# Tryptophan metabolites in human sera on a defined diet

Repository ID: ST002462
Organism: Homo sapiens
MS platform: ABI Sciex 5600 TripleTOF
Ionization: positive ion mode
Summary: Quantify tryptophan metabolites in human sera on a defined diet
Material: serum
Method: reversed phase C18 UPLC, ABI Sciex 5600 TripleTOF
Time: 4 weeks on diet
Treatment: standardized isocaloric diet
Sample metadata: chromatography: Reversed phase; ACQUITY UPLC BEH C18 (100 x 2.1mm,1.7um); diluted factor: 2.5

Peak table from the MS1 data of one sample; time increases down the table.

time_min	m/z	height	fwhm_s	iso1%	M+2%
5.98	259.182	5.3e2	18	-	-
5.98	279.158	4.6e2	18	-	-
5.98	185.135	4.4e2	9	-	-
5.98	243.152	3.5e2	16	-	-
5.98	297.170	3.2e2	16	-	-
5.98	220.137	2.9e2	34	-	-
5.98	211.118	2.1e2	9	-	-
5.98	220.206	2.0e2	30	-	-
5.98	207.121	2.0e2	18	-	-
5.98	121.076	1.9e2	28	-	-
5.98	383.342	1.5e2	48	-	-
5.98	262.886	1.5e2	25	-	-
5.98	238.168	1.4e2	16	-	-
5.98	336.171	1.1e2	39	-	-
5.98	116.937	1.1e2	16	-	-
5.98	175.130	1.0e2	14	-	-
5.98	241.912	9.5e1	21	-	-
5.98	150.143	9.2e1	34	-	-
5.98	129.983	6.3e1	18	-	-
5.98	100.120	5.2e1	16	-	-
6.02	111.090	8.7e2	7	-	-
6.02	166.102	1.9e2	9	-	-
6.02	241.281	1.7e2	41	-	-
6.02	120.092	1.1e2	21	-	-
6.02	270.310	8.5e1	41	-	-
6.02	131.130	7.9e1	51	-	-
6.02	154.105	6.5e1	18	-	-
6.02	87.051	5.1e1	53	-	-
6.06	137.109	2.1e2	16	-	-
6.06	206.109	1.2e2	14	-	-
6.06	111.125	1.1e2	11	-	-
6.10	151.091	8.4e2	12	-	-
6.10	183.121	7.3e2	18	-	-
6.10	151.126	4.7e2	14	-	-
6.10	123.092	4.3e2	9	-	-
6.10	212.149	4.0e2	11	-	-
6.10	327.116	2.5e2	23	-	-
6.10	69.050	1.7e2	39	-	-
6.10	90.514	1.7e2	57	-	-
6.10	237.197	1.3e2	51	-	-
6.10	98.068	7.0e1	51	-	-
6.10	116.081	6.8e1	34	-	-
6.14	98.969	8.4e2	30	-	-
6.14	113.973	6.8e2	37	-	-
6.14	169.103	6.3e2	14	17	-
6.14	215.151	6.1e2	7	-	-
6.14	171.118	5.9e2	14	-	-
6.14	149.038	5.5e2	9	-	-
6.14	140.106	5.2e2	12	-	-
6.14	391.334	5.0e2	16	-	-
6.14	126.976	4.9e2	90	-	-
6.14	335.165	4.9e2	48	-	-
6.14	219.199	4.9e2	23	-	-
6.14	279.125	4.4e2	18	-	-
6.14	190.954	4.3e2	23	-	-
6.14	465.511	3.6e2	14	-	-
6.14	173.097	3.5e2	32	-	-
6.14	129.081	3.4e2	9	-	-
6.14	234.010	3.2e2	12	-	-
6.14	341.137	3.1e2	18	-	-
6.14	123.066	3.1e2	37	-	-
6.14	237.138	3.0e2	9	-	-
6.14	413.322	3.0e2	16	-	-
6.14	141.002	2.9e2	64	-	-
6.14	84.966	2.8e2	103	-	-
6.14	225.283	2.7e2	18	-	-
6.14	253.134	2.7e2	16	-	-
6.14	130.062	2.7e2	16	-	-
6.14	172.995	2.6e2	25	-	-
6.14	124.098	2.6e2	25	-	-
6.14	137.074	2.6e2	18	-	-
6.14	167.124	2.5e2	16	-	-
6.14	347.208	2.5e2	9	-	-
6.14	94.974	2.5e2	18	-	-
6.14	167.934	2.5e2	32	-	-
6.14	117.970	2.4e2	46	-	-
6.14	139.125	2.3e2	12	-	-
6.14	155.100	2.3e2	12	-	-
6.14	125.976	2.1e2	9	-	-
6.14	110.970	2.1e2	12	-	-
6.14	130.097	1.9e2	12	-	-
6.14	258.916	1.9e2	12	-	-
6.14	126.067	1.7e2	21	-	-
6.14	122.975	1.7e2	30	-	-
6.14	225.985	1.7e2	32	-	-
6.14	217.885	1.6e2	14	-	-
6.14	116.985	1.5e2	34	-	-
6.14	175.995	1.5e2	30	-	-
6.14	100.084	1.3e2	21	-	-
6.14	303.919	1.2e2	25	-	-
6.14	152.086	1.2e2	21	-	-
6.14	99.052	1.2e2	23	-	-
6.14	351.349	1.2e2	18	-	-
6.14	86.102	1.2e2	48	-	-
6.14	103.965	1.1e2	57	-	-
6.14	102.022	9.2e1	71	-	-
6.14	124.051	7.9e1	30	-	-
6.17	224.151	8.4e2	16	-	-
6.17	225.136	5.7e2	14	-	-
6.17	97.073	3.9e2	16	-	-
6.17	79.060	1.5e2	16	-	-
6.17	165.107	1.5e2	23	-	-
6.17	186.134	1.2e2	14	-	-
6.17	297.167	1.1e2	23	-	-
6.17	85.035	6.0e1	18	-	-
6.25	139.089	6.5e2	9	-	-
6.25	181.104	2.9e2	30	-	-
6.25	107.095	2.7e2	11	-	-
6.25	140.083	2.1e2	30	-	-
6.25	101.068	6.4e1	74	-	-
6.29	185.112	2.0e2	21	-	-
6.29	249.138	1.7e2	30	-	-
6.29	155.020	1.3e2	25	-	-
6.29	133.943	9.6e1	14	-	-
6.33	377.262	7.7e2	9	-	-
6.33	221.141	1.5e2	14	-	-
6.33	355.154	1.0e2	23	-	-
6.33	200.149	6.3e1	28	-	-
6.33	132.015	5.6e1	14	-	-
6.37	239.116	9.1e2	14	15	-
6.37	175.052	7.5e2	14	-	-
6.37	217.131	7.3e2	11	-	-
6.37	115.975	6.7e2	39	-	-
6.37	141.973	6.4e2	11	-	-
6.37	186.976	5.4e2	87	-	-
6.37	260.065	4.1e2	9	-	-
6.37	100.965	3.8e2	18	-	-
6.37	156.981	3.2e2	11	-	-
6.37	218.047	3.1e2	28	-	-
6.37	372.305	2.9e2	11	-	-
6.37	227.151	2.9e2	30	-	-
6.37	137.073	2.7e2	11	-	-
6.37	191.961	2.7e2	14	-	-
6.37	171.096	2.5e2	9	-	-
6.37	149.107	2.4e2	69	-	-
6.37	235.122	2.3e2	9	-	-
6.37	234.008	2.3e2	11	-	-
6.37	281.229	2.1e2	14	-	-
6.37	207.122	2.0e2	30	-	-
6.37	113.069	1.9e2	7	-	-
6.37	154.981	1.5e2	18	-	-
6.37	166.105	1.5e2	23	-	-
6.37	224.095	1.4e2	32	-	-
6.37	140.001	1.3e2	32	-	-
6.37	138.001	1.2e2	14	-	-
6.37	122.093	1.2e2	11	-	-
6.37	195.086	1.1e2	11	-	-
6.37	268.136	1.1e2	23	-	-
6.37	355.113	1.0e2	7	-	-
6.37	111.973	9.8e1	14	-	-
6.37	95.057	9.8e1	14	-	-
6.37	91.512	9.2e1	46	-	-
6.37	174.129	9.0e1	18	-	-
6.37	182.980	8.7e1	18	-	-
6.37	79.006	8.5e1	32	-	-
6.37	165.078	8.3e1	18	-	-
6.40	299.179	6.3e2	11	-	-
6.40	243.151	3.5e2	11	-	-
6.40	300.180	3.4e2	16	-	-
6.40	205.108	3.0e2	28	-	-
6.40	235.196	2.1e2	18	-	-
6.40	257.163	2.0e2	7	-	-
6.40	239.152	1.7e2	23	-	-
6.40	279.193	1.4e2	39	-	-
6.40	138.068	7.0e1	39	-	-
6.40	147.060	5.7e1	14	-	-
6.40	142.101	5.3e1	18	-	-
6.44	215.149	9.8e2	12	-	-
6.44	151.126	8.9e2	12	-	-
6.44	179.125	7.5e2	9	-	-
6.44	327.117	5.7e2	12	-	-
6.44	97.974	5.6e2	34	-	-
6.44	161.112	3.4e2	12	-	-
6.44	142.979	3.0e2	14	-	-
6.44	163.129	2.5e2	9	-	-
6.44	127.051	2.0e2	23	-	-
6.44	144.116	2.0e2	14	-	-
6.44	358.243	1.9e2	14	-	-
6.44	234.117	1.9e2	28	-	-
6.44	305.193	1.7e2	14	-	-
6.44	371.148	1.7e2	39	-	-
6.44	309.240	1.6e2	21	-	-
6.44	261.160	1.6e2	23	-	-
6.44	178.140	1.5e2	14	-	-
6.44	158.134	1.3e2	23	-	-
6.44	239.265	1.1e2	23	-	-
6.44	135.056	1.1e2	14	-	-
6.44	102.963	1.0e2	41	-	-
6.44	163.092	8.6e1	34	-	-
6.44	82.020	5.2e1	23	-	-
6.48	134.084	9.8e1	30	-	-
6.48	101.948	9.2e1	39	-	-
6.48	86.067	7.3e1	83	-	-
6.52	153.142	1.5e2	16	-	-
6.52	172.011	9.6e1	57	-	-
6.56	299.183	9.6e2	18	-	-
6.56	153.106	6.7e2	9	-	-
6.56	55.011	2.8e2	74	-	-
6.56	154.105	1.1e2	18	-	-
6.56	127.087	8.7e1	48	-	-
